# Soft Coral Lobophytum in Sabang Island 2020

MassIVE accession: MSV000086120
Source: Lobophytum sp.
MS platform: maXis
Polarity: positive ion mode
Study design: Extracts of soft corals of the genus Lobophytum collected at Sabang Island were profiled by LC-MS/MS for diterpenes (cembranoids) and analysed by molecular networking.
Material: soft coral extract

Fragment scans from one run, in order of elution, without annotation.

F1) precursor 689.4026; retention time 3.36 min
strong (>30%): 357.1942 355.1788
medium (5-30%): 358.1976 356.1824
weak (<5%): 359.2037

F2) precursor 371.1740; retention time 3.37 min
strong (>30%): 371.1751 355.1809
medium (5-30%): 369.1970 143.0587 119.0576 341.1645 93.0389 177.0692 145.0769 163.0526

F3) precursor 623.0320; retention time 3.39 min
strong (>30%): 623.0320 540.0035 477.9850
medium (5-30%): 558.0154 393.9626 475.9891 455.9810 413.9706 331.9424 541.0058

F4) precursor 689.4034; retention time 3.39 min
strong (>30%): 357.1941
medium (5-30%): 355.1792 358.1978 355.2121 353.1655 359.2036 373.1910
weak (<5%): 356.1807 371.1713 354.1674

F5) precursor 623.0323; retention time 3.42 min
strong (>30%): 623.0317 540.0027 477.9848
medium (5-30%): 558.0131 393.9625 475.9897 455.9824 413.9700 415.9658 331.9423

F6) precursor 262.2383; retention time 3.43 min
strong (>30%): 262.2381 161.1086 119.0565 133.0737 105.0389
medium (5-30%): 147.0917 107.0547 81.0354 95.0528 109.0708

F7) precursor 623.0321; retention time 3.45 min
strong (>30%): 623.0315 540.0039 477.9852
medium (5-30%): 558.0157 475.9890 393.9633 455.9821 415.9654 413.9700 331.9425

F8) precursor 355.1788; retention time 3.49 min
strong (>30%): 355.1783
weak (<5%): 337.1654 339.1821 353.1622 177.0680 145.0757 135.0526 147.0925 119.0560 143.0585

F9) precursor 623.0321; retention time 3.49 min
strong (>30%): 623.0325 540.0039
medium (5-30%): 477.9848 558.0165 393.9639 455.9818 475.9897 415.9668 413.9689 541.0050

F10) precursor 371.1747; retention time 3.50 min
strong (>30%): 371.1727 327.1455
medium (5-30%): 355.1786 285.1329 133.0743 190.0398 369.1591 341.1598 189.0680 353.1599

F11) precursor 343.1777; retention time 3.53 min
strong (>30%): 343.1789
medium (5-30%): 341.1995 157.0769 187.0898 93.0372 145.0740 159.0928 121.0700 119.0592 177.1405

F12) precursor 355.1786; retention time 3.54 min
strong (>30%): 355.1791
weak (<5%): 337.1661 353.1639 107.0547 157.0762 149.0722 91.0202 119.0552 177.0723 121.0750

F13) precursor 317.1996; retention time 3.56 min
strong (>30%): 105.0380 119.0568 133.0738 157.0760 131.0580 107.0550 145.0751 171.0934 143.0595 183.0941

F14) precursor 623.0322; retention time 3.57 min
strong (>30%): 623.0314 540.0042
medium (5-30%): 477.9858 558.0168 475.9917 393.9636 455.9830 541.0065 415.9678 413.9706

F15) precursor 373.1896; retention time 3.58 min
strong (>30%): 373.1900
medium (5-30%): 371.1748 227.0866 355.1761 371.2083 241.1022 325.1682 145.0747
weak (<5%): 107.0540 133.0719

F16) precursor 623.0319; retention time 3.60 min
strong (>30%): 623.0323 540.0037
medium (5-30%): 477.9845 558.0139 475.9890 455.9849 393.9641 331.9432 541.0089 415.9659

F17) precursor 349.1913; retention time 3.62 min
strong (>30%): 147.0547 173.0731 145.0748 135.0537 119.0565 201.1077 175.0884 177.0685 157.0766 171.0930

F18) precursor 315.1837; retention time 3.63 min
strong (>30%): 145.0747 133.0736 157.0775 131.0584 171.0938 119.0564 105.0382 143.0604 159.0920 197.1107

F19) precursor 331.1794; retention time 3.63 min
strong (>30%): 145.0756 105.0390 159.0923 143.0593 147.0547 133.0731 135.0531 119.0573 149.0711 157.0773

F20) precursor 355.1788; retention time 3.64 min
strong (>30%): 355.1784
weak (<5%): 353.1572 229.0981 339.1844 157.0772 169.0759 119.0549 137.0712 133.0716 161.1104

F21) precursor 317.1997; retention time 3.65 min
strong (>30%): 133.0741 145.0751 157.0772 105.0392 119.0563 159.0929 171.0947 143.0589 161.0714 131.0579

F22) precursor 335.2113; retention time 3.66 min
strong (>30%): 145.0748 157.0774 105.0386 133.0742 107.0546 159.0929 119.0566 147.0910 161.0720 171.0939

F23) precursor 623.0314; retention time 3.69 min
strong (>30%): 623.0328 540.0043
medium (5-30%): 477.9850 558.0148 475.9892 393.9640 455.9824 413.9715 415.9656 541.0065

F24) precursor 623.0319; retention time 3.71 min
strong (>30%): 623.0325 540.0043 477.9851
medium (5-30%): 558.0148 393.9649 475.9883 455.9837 415.9658 413.9696 541.0066

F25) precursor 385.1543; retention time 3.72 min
strong (>30%): 383.1747 383.2119 173.0724 188.0226 355.1786 227.0874 325.1292 255.0837 325.1992 353.1683

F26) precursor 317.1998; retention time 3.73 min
strong (>30%): 133.0739 145.0756 105.0387 163.0516 119.0566 157.0769 131.0576 171.0939 143.0597 161.0723

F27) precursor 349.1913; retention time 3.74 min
strong (>30%): 157.0768 159.0570 119.0563 145.0754 147.0909 171.0934 133.0735 169.0773 105.0380 183.0953

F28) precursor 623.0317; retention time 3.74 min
strong (>30%): 623.0308 540.0043 477.9844
medium (5-30%): 558.0158 393.9659 475.9888 455.9821 413.9705 331.9432 541.0070

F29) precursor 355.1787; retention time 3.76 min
strong (>30%): 355.1786
weak (<5%): 163.0516 145.0750 314.1992 353.1597 195.0952 157.0763 177.0685 297.1743 93.0371

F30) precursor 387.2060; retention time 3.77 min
strong (>30%): 387.2069 285.1685 124.9929
medium (5-30%): 286.1735 385.1923 325.1297 188.0241
weak (<5%): 327.1806 227.0864 355.1813

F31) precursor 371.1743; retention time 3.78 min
strong (>30%): 325.1299
medium (5-30%): 339.1463 326.1329 188.0231 311.1502
weak (<5%): 340.1483 371.1746 327.1353 203.1235 353.1619

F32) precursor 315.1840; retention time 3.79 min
strong (>30%): 163.0519 177.0687 131.0581
medium (5-30%): 175.0531 171.0943 133.0739 135.0534 105.0391 157.0775 145.0754

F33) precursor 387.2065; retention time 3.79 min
strong (>30%): 285.1695 387.2062 208.1500 188.0243 325.1300 385.1916
medium (5-30%): 166.1357 358.1930 124.9932 227.0874

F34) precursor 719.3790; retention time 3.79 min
strong (>30%): 371.1745 325.1305
medium (5-30%): 372.1779 326.1342 353.1632 311.1503 339.1468 373.1871
weak (<5%): 188.0236 354.1676

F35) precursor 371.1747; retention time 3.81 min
strong (>30%): 325.1302
medium (5-30%): 339.1469 326.1336 188.0237 311.1508
weak (<5%): 340.1495 371.1767 203.1244 227.0879 353.1632

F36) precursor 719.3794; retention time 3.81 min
strong (>30%): 371.1744 325.1305
medium (5-30%): 372.1778 373.1894 326.1342 353.1631 311.1506 339.1472
weak (<5%): 188.0242 355.1790

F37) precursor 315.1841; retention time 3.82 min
strong (>30%): 163.0516 177.0686 131.0574 119.0569 107.0547 145.0750 133.0742 171.0937 143.0597 157.0775

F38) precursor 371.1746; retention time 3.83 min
strong (>30%): 325.1298
medium (5-30%): 339.1453 371.1748 188.0235 326.1356 353.1622 311.1499 355.1787
weak (<5%): 187.0142 203.1237

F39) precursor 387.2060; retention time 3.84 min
strong (>30%): 387.2061 285.1693
medium (5-30%): 124.9921 286.1726 385.1909 188.0238 325.1281
weak (<5%): 355.1765 327.1837 208.1491

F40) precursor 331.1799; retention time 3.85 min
strong (>30%): 177.0684 133.0743 157.0777 145.0746 227.1260 119.0567 107.0548 131.0576 213.1099 159.0925

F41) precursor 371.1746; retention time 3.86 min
strong (>30%): 325.1300
medium (5-30%): 326.1338 339.1458 188.0237 311.1496 353.1623 371.1743
weak (<5%): 313.1328 340.1496 355.1787

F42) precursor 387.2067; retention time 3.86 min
strong (>30%): 387.2063 285.1684
medium (5-30%): 124.9925 188.0231 325.1296 355.1781 208.1508 286.1718 227.0881 385.1938

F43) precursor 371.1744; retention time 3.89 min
strong (>30%): 325.1303
medium (5-30%): 339.1462 326.1331 311.1501 188.0237 353.1621
weak (<5%): 340.1504 227.0874 371.1725 203.1238

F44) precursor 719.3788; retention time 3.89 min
strong (>30%): 371.1746 325.1303
medium (5-30%): 372.1779 353.1632 326.1335 311.1504 354.1676 339.1473
weak (<5%): 373.1843 188.0234

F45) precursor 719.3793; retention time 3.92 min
strong (>30%): 371.1743 325.1307 355.1790
medium (5-30%): 399.2069 373.1888 372.1770 353.1645 357.1941 387.2059 400.2089

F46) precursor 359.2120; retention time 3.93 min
strong (>30%): 357.1951 359.2114
medium (5-30%): 145.0752 197.1126 183.0951 131.0586 107.0541 147.0910 171.0945 105.0390

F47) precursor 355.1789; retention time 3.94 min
strong (>30%): 355.1786
weak (<5%): 353.1613 105.0396 131.0579 169.0796 177.0699 159.0565 337.1633 145.0766 161.0694

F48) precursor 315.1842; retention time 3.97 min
strong (>30%): 163.0518 105.0391 133.0739 171.0944 157.0761 145.0746 159.0932 107.0550 119.0566 143.0594

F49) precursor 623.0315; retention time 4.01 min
strong (>30%): 623.0328 540.0053 477.9863
medium (5-30%): 558.0152 393.9640 455.9814 475.9894 415.9646 413.9700 331.9441

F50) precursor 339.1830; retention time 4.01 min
strong (>30%): 339.1820
medium (5-30%): 105.0391 143.0568 135.0888 107.0551 119.0559 133.0757 91.0194 180.0803 117.0404

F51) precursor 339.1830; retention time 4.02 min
strong (>30%): 339.1824
medium (5-30%): 185.1098 171.0947 173.1080 95.0532 133.0731 337.1805 135.0543 93.0377 145.0726

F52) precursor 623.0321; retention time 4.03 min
strong (>30%): 623.0319 540.0035
medium (5-30%): 477.9860 558.0156 475.9901 393.9622 455.9839 415.9649 413.9713 541.0059

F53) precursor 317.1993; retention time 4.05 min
strong (>30%): 145.0751 119.0561 107.0548 183.0948 121.0721 105.0392 133.0736 159.0926 147.0918 157.0773

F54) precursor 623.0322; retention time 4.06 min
strong (>30%): 623.0312 540.0041
medium (5-30%): 477.9870 558.0154 475.9895 393.9634 455.9828 413.9720 415.9665 541.0067

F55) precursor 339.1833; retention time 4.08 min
strong (>30%): 339.1831
medium (5-30%): 135.0880 131.0594 159.0930 105.0382 161.0722 95.0542 93.0380 119.0571 195.0971

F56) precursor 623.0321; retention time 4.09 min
strong (>30%): 623.0317 540.0037
medium (5-30%): 477.9850 558.0152 393.9634 475.9894 455.9818 413.9717 415.9653 541.0085

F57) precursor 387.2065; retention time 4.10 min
strong (>30%): 387.2066 285.1694
medium (5-30%): 124.9918 286.1716
weak (<5%): 385.1879 327.2121 385.2289 131.0583 287.1717 188.0255

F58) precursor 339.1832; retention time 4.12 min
strong (>30%): 339.1828
medium (5-30%): 145.0747 337.1617 95.0511 173.1094 147.0937 109.0346 105.0395 160.0632 121.0730

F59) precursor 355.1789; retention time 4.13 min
strong (>30%): 355.1785
medium (5-30%): 134.0061 311.1516 181.0798
weak (<5%): 297.1342 241.1086 105.0379 119.0572 339.1825 337.1690

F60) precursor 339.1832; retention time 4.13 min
strong (>30%): 339.1832
medium (5-30%): 133.0743 105.0405 131.0618 187.1252 119.0549 107.0558 149.0704 121.0722 185.1119

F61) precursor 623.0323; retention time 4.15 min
strong (>30%): 623.0323 540.0039
medium (5-30%): 477.9853 558.0140 475.9890 455.9823 393.9636 415.9644 541.0037 413.9696

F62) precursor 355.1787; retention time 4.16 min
strong (>30%): 355.1780
medium (5-30%): 353.1660 145.0754 119.0571 134.0081 311.1484 107.0538 197.1153
weak (<5%): 183.0440 155.0620

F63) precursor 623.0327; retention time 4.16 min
strong (>30%): 623.0319 540.0041
medium (5-30%): 477.9850 558.0146 393.9639 475.9898 455.9844 413.9696 415.9665 541.0075

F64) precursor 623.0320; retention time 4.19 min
strong (>30%): 623.0308 540.0042
medium (5-30%): 477.9858 558.0134 475.9876 455.9847 393.9632 413.9708 331.9451 415.9654

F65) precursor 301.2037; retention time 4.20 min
strong (>30%): 145.0749 131.0582 157.0771 119.0567 107.0550 143.0593 171.0936 105.0388 159.0923 129.0418

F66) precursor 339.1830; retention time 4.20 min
strong (>30%): 339.1859
medium (5-30%): 171.0944 131.0580 157.0759 107.0533 79.0195 337.1709 147.0536 161.0719 151.0893

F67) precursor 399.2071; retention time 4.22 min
strong (>30%): 399.2063 339.1827
medium (5-30%): 341.1960 340.1876 397.1928 145.0743 381.1966 321.1711 337.1628 165.1062

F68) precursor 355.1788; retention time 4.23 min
strong (>30%): 355.1792
medium (5-30%): 353.1614 311.1509 156.0126 91.0233 105.0391 311.0565 145.0757 161.0761 158.9716

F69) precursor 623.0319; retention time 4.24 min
strong (>30%): 623.0317 540.0039 477.9850
medium (5-30%): 558.0145 393.9619 455.9820 475.9905 413.9720 415.9680 541.0056

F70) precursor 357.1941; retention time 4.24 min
strong (>30%): 357.1952 355.1798 156.0116 130.9732 145.0757 155.0611
medium (5-30%): 119.0573 148.9862 147.0928 133.0745

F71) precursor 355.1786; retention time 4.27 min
strong (>30%): 355.1792
medium (5-30%): 353.1644 171.0957 145.0731 131.0573 130.9754 156.0112 105.0381 197.1137 173.0395

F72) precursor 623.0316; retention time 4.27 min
strong (>30%): 623.0325 540.0034 477.9854
medium (5-30%): 558.0155 475.9898 393.9629 455.9818 413.9708 415.9665 541.0070

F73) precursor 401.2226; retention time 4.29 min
strong (>30%): 401.2223 399.2055
medium (5-30%): 383.2095 341.1992 323.1877 339.1827 157.0773
weak (<5%): 197.1122 342.2008 343.2114

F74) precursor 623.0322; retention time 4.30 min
strong (>30%): 623.0308 540.0033 477.9866
medium (5-30%): 558.0151 475.9887 455.9827 393.9635 413.9698 415.9673 331.9435

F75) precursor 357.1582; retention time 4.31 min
strong (>30%): 355.1786 357.1584
medium (5-30%): 145.0754 197.1123 131.0583 159.0934 143.0596 133.0731 157.0766 105.0387

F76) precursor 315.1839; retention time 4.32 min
strong (>30%): 145.0749 171.0939 133.0739 143.0601 119.0563 163.0524 157.0769 105.0393 177.0676 131.0571

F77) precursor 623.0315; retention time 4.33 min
strong (>30%): 623.0320 540.0036 477.9844
medium (5-30%): 558.0162 475.9909 455.9827 393.9625 413.9709 331.9443 415.9669

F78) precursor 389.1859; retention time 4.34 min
strong (>30%): 389.1861 387.2050
medium (5-30%): 131.0579 355.1746 133.0748 371.1731 179.0463 119.0558 105.0397 327.1809

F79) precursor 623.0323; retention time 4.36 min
strong (>30%): 623.0319 540.0038 477.9853
medium (5-30%): 558.0139 393.9626 475.9891 455.9816 415.9655 413.9704 541.0087

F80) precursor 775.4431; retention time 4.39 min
strong (>30%): 399.2073
medium (5-30%): 400.2102 339.1836 397.1914 381.1968 321.1716 401.2167
weak (<5%): 403.2396 398.1945 340.1873

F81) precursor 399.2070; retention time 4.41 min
strong (>30%): 339.1828 399.2065
medium (5-30%): 340.1866 397.1893 321.1726 381.1956
weak (<5%): 341.1949 357.1934 157.0774 133.0738

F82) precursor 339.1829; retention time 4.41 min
strong (>30%): 339.1832
medium (5-30%): 135.0940
weak (<5%): 159.0910 133.0736 91.0193 95.0528 157.0785 149.0724 123.0523 203.1221

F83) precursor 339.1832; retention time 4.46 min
strong (>30%): 339.1823
medium (5-30%): 121.0720 149.0704
weak (<5%): 91.0205 131.0576 133.0756 117.0404 337.1692 196.0700 105.0401

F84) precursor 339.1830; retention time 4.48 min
strong (>30%): 339.1835
medium (5-30%): 175.0922 133.0737 163.0892 149.0707 123.0516 151.0875
weak (<5%): 109.0746 119.0549 117.0395

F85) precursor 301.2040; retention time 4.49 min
strong (>30%): 119.0566 159.0927 133.0745 145.0742 175.0898 171.0943 105.0381 121.0724 107.0545 281.1769

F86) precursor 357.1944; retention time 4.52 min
strong (>30%): 316.2155 355.1505 355.1772 299.1890 281.1765 159.0922 145.0760 357.1918 119.0561 253.1803

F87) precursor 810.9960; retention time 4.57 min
strong (>30%): 336.1744 391.1731 336.6756 337.1803 373.1604
medium (5-30%): 494.2813 345.1858 355.1481 314.1770 339.1799

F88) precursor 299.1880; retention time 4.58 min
strong (>30%): 281.1767 105.0390 299.1882 119.0564 145.0751 159.0930 253.1792 183.0951 157.0769 197.1116

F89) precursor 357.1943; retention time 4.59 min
strong (>30%): 355.1794 357.1937
medium (5-30%): 355.2132 169.0778 163.0518 195.0964 157.0766 145.0779 314.2013 171.0948

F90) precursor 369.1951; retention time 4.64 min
strong (>30%): 369.1955
weak (<5%): 119.0541 183.0959 131.0588 197.1135 213.1449 145.0745 185.1107 165.0692 315.1444

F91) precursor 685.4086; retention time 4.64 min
strong (>30%): 369.1957 371.2099
medium (5-30%): 370.1995 371.1765 373.1897 339.1837 372.2135 355.1773
weak (<5%): 353.1628 341.1991

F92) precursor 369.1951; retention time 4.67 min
strong (>30%): 369.1958
medium (5-30%): 331.1835 165.0666 173.1119 167.0150 109.0694 313.1708 140.9967 367.1802 166.0779

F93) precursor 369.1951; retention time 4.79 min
strong (>30%): 369.1950
weak (<5%): 341.1579 177.0679 357.1635 159.0942 145.0781 177.0191 119.0570 95.0525 337.1685

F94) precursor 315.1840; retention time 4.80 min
strong (>30%): 163.0516 119.0565 145.0755 131.0587 133.0741 177.0687 171.0940 105.0383 157.0769 143.0590

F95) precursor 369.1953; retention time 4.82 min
strong (>30%): 369.1951
weak (<5%): 133.0744 109.0689 165.0674 137.0322 145.0743 105.0392 337.1649 367.1810 334.2014

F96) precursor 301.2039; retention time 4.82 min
strong (>30%): 145.0753 301.2041 105.0389 143.0593 119.0567 133.0746 171.0944 131.0578 163.0881 93.0371

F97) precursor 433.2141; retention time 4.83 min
strong (>30%): 433.2139
medium (5-30%): 371.2112 357.1951
weak (<5%): 358.1991 372.2137 401.1861 383.1760 352.3121 389.2284 405.2166

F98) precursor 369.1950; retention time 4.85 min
strong (>30%): 369.1951
weak (<5%): 337.1681 367.1782 339.1804 165.0673 93.0372 159.0954 121.0347

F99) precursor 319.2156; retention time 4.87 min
strong (>30%): 143.0594 119.0564 145.0755 105.0390 159.0926 133.0737 157.0769 171.0938 147.0908 301.2036

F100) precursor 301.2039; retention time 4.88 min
strong (>30%): 157.0767 133.0738 159.0927 105.0393 131.0583 145.0751 143.0590 171.0943 119.0564 147.0906
